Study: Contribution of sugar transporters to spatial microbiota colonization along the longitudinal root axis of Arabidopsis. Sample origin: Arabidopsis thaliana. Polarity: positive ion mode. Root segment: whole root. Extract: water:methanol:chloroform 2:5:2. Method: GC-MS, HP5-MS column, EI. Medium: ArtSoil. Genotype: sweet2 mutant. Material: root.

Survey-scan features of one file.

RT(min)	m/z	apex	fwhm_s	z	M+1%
23.32	125.1	3.0e3	3	-	-
23.32	106.0	2.8e3	3	-	-
23.32	108.0	2.7e3	2	-	-
23.32	162.1	2.5e3	2	-	-
23.32	201.1	2.5e3	3	-	-
23.32	247.2	2.4e3	2	1	29
23.32	289.2	2.2e3	2	1	31
23.32	472.4	1.1e4	2	1	39
23.32	367.3	1.1e4	2	1	37
23.32	105.0	8.4e3	2	-	-
23.32	161.1	7.5e3	2	-	-
23.32	261.2	6.3e3	2	1	26
23.32	130.0	5.9e3	2	-	-
23.32	175.1	3.5e3	2	-	-
23.32	233.1	3.3e3	2	-	-
23.32	259.1	3.2e3	2	-	-
23.32	132.0	3.1e3	3	-	-
23.32	315.1	3.0e3	3	-	-
23.32	151.0	2.6e3	3	-	-
23.32	144.0	2.2e3	2	-	-
23.32	171.0	2.2e3	3	-	-
23.33	85.1	4.7e3	3	-	-
23.33	189.1	4.3e3	3	-	-
23.33	215.1	3.0e3	3	-	-
23.33	158.0	2.7e3	3	-	-
23.33	187.1	2.1e3	3	-	-
23.33	361.1	3.1e3	3	-	-
23.33	169.0	2.8e3	3	-	-
23.33	257.1	5.8e3	2	-	-
23.33	232.1	4.4e3	2	-	-
23.33	258.1	4.4e3	2	-	-
23.34	243.1	2.4e3	3	-	-
23.37	204.1	5.5e3	8	-	-
23.51	88.9	2.2e3	29	-	-
23.51	240.1	2.1e3	3	-	-
23.51	107.1	1.0e4	2	-	-
23.51	189.1	4.5e3	3	-	-
23.51	158.1	4.4e3	3	-	-
23.51	137.1	3.1e3	3	-	-
23.51	183.1	2.2e3	2	-	-
23.51	69.1	2.0e4	3	-	-
23.51	81.1	1.8e4	2	-	-
23.51	159.1	1.5e4	2	-	-
23.51	119.1	1.4e4	3	-	-
23.51	145.1	1.3e4	2	-	-
23.51	97.1	1.2e4	3	1	15
23.51	105.0	1.2e4	2	-	-
23.51	213.1	9.6e3	2	-	-
23.51	139.1	9.3e3	2	1	13
23.51	121.1	8.6e3	2	-	-
23.51	351.3	7.5e3	2	-	-
23.51	67.0	7.0e3	2	-	-
23.51	215.1	6.4e3	2	-	-
23.51	343.2	5.4e3	3	-	-
23.51	120.0	5.3e3	2	-	-
23.51	271.2	5.2e3	2	1	25
23.51	171.1	4.0e3	2	-	-
23.51	146.1	4.0e3	2	-	-
23.51	160.1	3.9e3	2	-	-
23.51	197.1	3.6e3	4	-	-
23.51	201.1	3.4e3	2	-	-
23.51	372.2	3.4e3	2	-	-
23.51	344.2	3.3e3	2	-	-
23.51	187.1	3.3e3	2	-	-
23.51	82.0	3.2e3	3	-	-
23.51	175.1	3.2e3	3	-	-
23.51	243.2	3.2e3	2	-	-
23.51	228.1	3.2e3	2	-	-
23.51	227.1	3.1e3	2	-	-
23.51	241.1	3.0e3	2	-	-
23.51	94.0	2.8e3	2	-	-
23.51	144.0	2.8e3	2	-	-
23.51	106.0	2.4e3	3	-	-
23.52	131.1	1.2e4	3	-	-
23.52	95.1	1.1e4	2	-	-
23.52	355.3	1.0e4	2	1	30
23.52	93.1	8.8e3	2	-	-
23.52	109.1	8.5e3	2	-	-
23.52	379.3	8.3e3	2	1	32
23.52	161.1	8.3e3	2	-	-
23.52	91.1	8.1e3	3	-	-
23.52	71.1	7.2e3	3	-	-
23.52	143.1	7.1e3	2	-	-
23.52	254.1	6.7e3	4	-	-
23.52	130.0	6.1e3	2	-	-
23.52	173.1	5.9e3	2	-	-
23.52	157.0	5.8e3	2	-	-
23.52	354.3	5.7e3	2	-	-
23.52	199.1	4.5e3	2	-	-
23.52	185.1	4.1e3	2	-	-
23.52	155.0	4.1e3	2	-	-
23.52	239.1	3.6e3	4	-	-
23.52	352.3	3.5e3	2	-	-
23.52	132.0	3.2e3	3	-	-
23.52	169.1	3.1e3	3	-	-
23.52	229.1	2.8e3	3	-	-
23.52	108.0	2.8e3	2	-	-
23.52	214.1	2.6e3	2	-	-
23.52	110.1	2.5e3	2	-	-
23.52	284.1	2.3e3	3	-	-
23.52	122.0	2.2e3	2	-	-
23.52	484.5	1.9e4	2	1	38
23.52	117.0	6.3e3	5	-	-
23.52	123.1	5.4e3	2	-	-
23.52	211.1	4.4e3	2	-	-
23.52	469.4	3.0e3	2	1	44
23.52	295.1	2.4e3	2	-	-
23.52	353.3	2.3e3	2	-	-
23.52	203.0	2.2e3	6	-	-
23.52	141.0	2.3e3	3	-	-
23.67	245.1	2.2e3	2	-	-
23.67	321.1	1.3e4	2	1	31
23.67	361.2	1.3e4	2	1	35
23.67	103.0	8.6e3	3	-	-
23.67	129.0	8.2e3	3	-	-
23.67	218.1	8.1e3	3	-	-
23.67	232.1	7.6e3	2	1	27
23.67	169.0	6.5e3	2	1	19
23.67	243.1	6.2e3	2	1	28
23.67	271.1	5.3e3	2	1	30
23.67	305.1	2.8e3	2	-	-
23.67	157.0	2.7e3	4	-	-
23.67	306.0	2.3e3	2	-	-
23.67	450.2	1.4e4	2	1	45
23.67	204.1	4.5e3	4	-	-
23.67	219.0	3.5e3	4	-	-
23.67	320.1	3.0e3	2	-	-
23.67	319.1	2.4e3	2	-	-
23.67	231.0	2.1e3	2	-	-
23.68	205.1	4.4e3	5	-	-
23.68	189.0	3.1e3	4	-	-
23.68	262.0	2.4e3	2	-	-
23.68	206.1	2.4e3	2	-	-
23.70	295.1	8.5e3	3	1	31
23.70	503.1	5.6e3	3	1	51
23.70	369.1	5.0e3	2	1	37
23.70	431.1	4.9e3	3	1	36
23.70	97.0	4.0e3	7	-	-
23.70	415.1	2.8e3	3	-	-
23.70	325.0	2.4e3	4	-	-
23.70	429.1	1.5e4	3	-	-
23.70	430.1	7.2e3	3	-	-
23.70	401.0	2.7e3	3	-	-
23.91	221.1	8.3e3	3	-	-
23.91	154.0	2.4e3	4	-	-
23.91	285.1	2.1e3	3	-	-
23.92	155.1	2.1e4	2	-	-
23.92	132.1	1.4e4	2	-	-
23.92	171.1	1.3e4	2	-	-
23.92	122.1	1.2e4	2	-	-
23.92	169.1	8.5e3	2	-	-
23.92	241.2	7.4e3	2	-	-
23.92	235.2	7.1e3	2	1	27
23.92	156.1	6.5e3	2	-	-
23.92	116.0	5.9e3	2	-	-
23.92	141.1	5.6e3	2	-	-
23.92	128.1	5.2e3	2	-	-
23.92	182.1	5.2e3	2	-	-
23.92	101.0	5.1e3	3	-	-
23.92	142.1	4.8e3	2	-	-
23.92	301.2	4.5e3	2	-	-
23.92	89.0	4.5e3	3	-	-
23.92	153.1	3.6e3	3	-	-
23.92	239.1	3.5e3	3	-	-
23.92	84.1	3.3e3	3	-	-
23.92	194.0	3.3e3	3	-	-
23.92	167.0	3.2e3	3	-	-
23.92	68.0	3.1e3	3	-	-
23.92	61.0	3.0e3	3	-	-
23.92	198.1	2.8e3	2	-	-
23.92	291.2	2.4e3	2	-	-
23.92	177.1	2.1e4	2	-	-
23.92	175.1	2.0e4	2	1	21
23.92	67.1	1.9e4	2	-	-
23.92	117.0	1.9e4	2	-	-
23.92	215.2	1.9e4	2	-	-
23.92	189.1	1.8e4	2	-	-
23.92	157.1	1.7e4	2	-	-
23.92	137.1	1.6e4	2	-	-
23.92	134.1	1.6e4	2	-	-
23.92	199.1	1.5e4	2	-	-
23.92	303.3	1.5e4	2	1	29
23.92	355.3	1.5e4	2	-	-
23.92	106.1	1.4e4	2	-	-
23.92	158.1	1.3e4	2	-	-
23.92	144.1	1.3e4	2	-	-
23.92	162.1	1.3e4	2	-	-
23.92	108.1	1.3e4	2	-	-
23.92	125.1	1.3e4	2	-	-
23.92	247.2	1.2e4	2	1	28
23.92	259.2	1.2e4	2	1	25
23.92	185.1	1.2e4	2	-	-
23.92	99.1	1.2e4	2	1	12
23.92	261.2	1.2e4	2	1	22
23.92	151.1	1.1e4	2	1	15
23.92	245.2	1.1e4	2	1	28
23.92	187.1	1.1e4	2	-	-
23.92	354.3	1.1e4	2	-	-
23.92	136.1	1.0e4	2	-	-
23.92	197.1	9.9e3	2	-	-
23.92	94.1	9.5e3	2	-	-
23.92	273.2	9.2e3	2	-	-
23.92	110.1	9.2e3	2	-	-
23.92	228.2	8.4e3	2	-	-
23.92	274.2	8.4e3	2	-	-
23.92	302.3	8.2e3	2	-	-
23.92	287.2	8.2e3	2	-	-
23.92	368.3	8.1e3	2	1	35
23.92	118.1	8.1e3	2	-	-
23.92	205.1	7.6e3	2	-	-
23.92	92.0	6.9e3	2	-	-
23.92	139.1	6.6e3	2	-	-
23.92	196.1	6.2e3	2	-	-
23.92	181.1	6.1e3	2	-	-
23.92	204.1	5.9e3	3	-	-
23.92	367.3	5.4e3	2	-	-
23.92	186.1	5.3e3	2	-	-
23.92	216.2	5.1e3	2	-	-
23.92	183.1	5.0e3	2	-	-
23.92	353.3	4.7e3	2	-	-
23.92	80.0	4.6e3	3	-	-
23.92	289.2	4.5e3	2	-	-
23.92	190.1	4.5e3	2	-	-
23.92	202.1	4.3e3	2	-	-
23.92	188.1	3.8e3	2	-	-
23.92	345.2	3.7e3	2	-	-
23.92	168.1	3.7e3	2	-	-
23.92	315.1	3.4e3	4	-	-
23.92	243.1	3.3e3	2	-	-
23.92	485.5	3.2e3	3	-	-
23.92	180.0	2.8e3	2	-	-
23.92	184.1	2.2e3	2	-	-
23.92	232.1	2.1e3	3	-	-
23.92	329.3	1.5e4	2	1	29
23.92	201.1	1.5e4	2	-	-
23.92	229.2	1.1e4	2	1	25
23.92	214.1	1.1e4	2	-	-
23.92	174.1	1.1e4	2	-	-
23.92	115.0	1.0e4	3	-	-
23.92	227.2	9.5e3	2	-	-
23.92	179.1	7.7e3	3	-	-
23.92	200.1	7.5e3	2	-	-
23.92	288.3	7.4e3	2	-	-
23.92	234.2	6.8e3	2	-	-
23.92	195.1	6.4e3	3	-	-
23.92	395.4	6.3e3	2	-	-
23.92	233.2	6.2e3	2	-	-
23.92	172.1	6.2e3	2	-	-
23.92	178.1	5.7e3	2	-	-
23.92	342.2	4.0e3	3	-	-
23.92	211.1	3.9e3	3	-	-
23.92	104.0	3.5e3	3	-	-
23.92	250.1	3.5e3	2	-	-
23.92	170.1	3.2e3	2	-	-
23.92	138.1	3.2e3	2	-	-
23.92	339.3	3.0e3	2	-	-
23.92	284.1	2.6e3	3	-	-
23.92	222.1	2.5e3	2	-	-
23.92	444.4	2.5e3	2	1	34
23.92	166.0	2.3e3	3	-	-
23.93	231.2	7.1e3	2	-	-
23.93	484.4	4.0e3	3	-	-
23.93	328.1	3.3e3	5	-	-
23.93	242.1	2.9e3	2	-	-
24.00	215.1	2.3e3	3	-	-
24.35	429.1	4.9e3	10	-	-
24.35	222.0	3.0e3	7	-	-
24.36	221.1	1.1e4	7	-	-
24.36	355.1	8.1e3	9	-	-
24.36	295.1	4.1e3	5	-	-
24.37	223.0	2.4e3	8	-	-
24.37	430.1	2.2e3	9	-	-
24.38	357.0	2.3e3	8	-	-
24.38	356.1	3.4e3	8	-	-
24.66	430.1	4.8e3	3	-	-
24.66	355.1	1.4e4	3	-	-
24.66	356.1	5.8e3	4	-	-
24.66	369.1	3.4e3	3	1	40
24.66	342.0	2.9e3	4	-	-
24.66	97.0	2.8e3	1	-	-
24.66	415.0	2.4e3	3	1	34
24.66	206.1	2.2e3	2	-	-
24.67	221.1	1.8e4	3	1	26
24.67	429.1	9.7e3	3	-	-
24.67	295.1	6.3e3	3	-	-
24.67	431.1	3.1e3	3	1	34
24.67	357.1	4.1e3	3	-	-
24.67	205.0	3.9e3	4	-	-
24.67	271.1	3.2e3	3	1	27
24.67	361.2	1.7e4	3	1	31
24.67	437.2	3.6e3	3	1	42
24.67	503.1	3.6e3	3	1	47
24.67	169.0	3.6e3	3	-	-
24.68	217.1	1.4e4	4	-	-
24.68	204.1	8.5e3	4	-	-
24.68	129.0	4.6e3	4	-	-
24.68	218.1	3.8e3	4	-	-
24.68	451.2	2.3e3	4	1	42
24.68	219.0	2.3e3	5	-	-
24.68	243.0	2.1e3	3	-	-
24.94	238.0	3.3e3	3	-	-
24.94	179.0	5.6e3	3	1	22
24.94	237.0	2.4e3	3	-	-
24.95	236.1	5.9e3	3	-	-
24.95	219.0	5.2e3	3	-	-
24.95	71.1	4.8e3	4	-	-
24.95	85.1	3.4e3	5	-	-
24.95	488.4	3.3e3	2	1	39
25.45	129.0	4.7e3	8	-	-
25.83	221.1	1.3e4	4	-	-
25.83	355.1	1.1e4	4	1	39
25.83	295.1	3.9e3	4	-	-
25.83	223.0	2.3e3	4	1	27
25.83	369.1	2.3e3	3	-	-
25.83	222.0	3.5e3	4	-	-
25.84	429.1	7.0e3	4	1	42
25.84	503.1	2.5e3	3	1	44
25.92	316.2	6.3e3	3	-	-
25.94	175.1	3.0e3	5	-	-
26.55	219.0	3.1e3	4	-	-
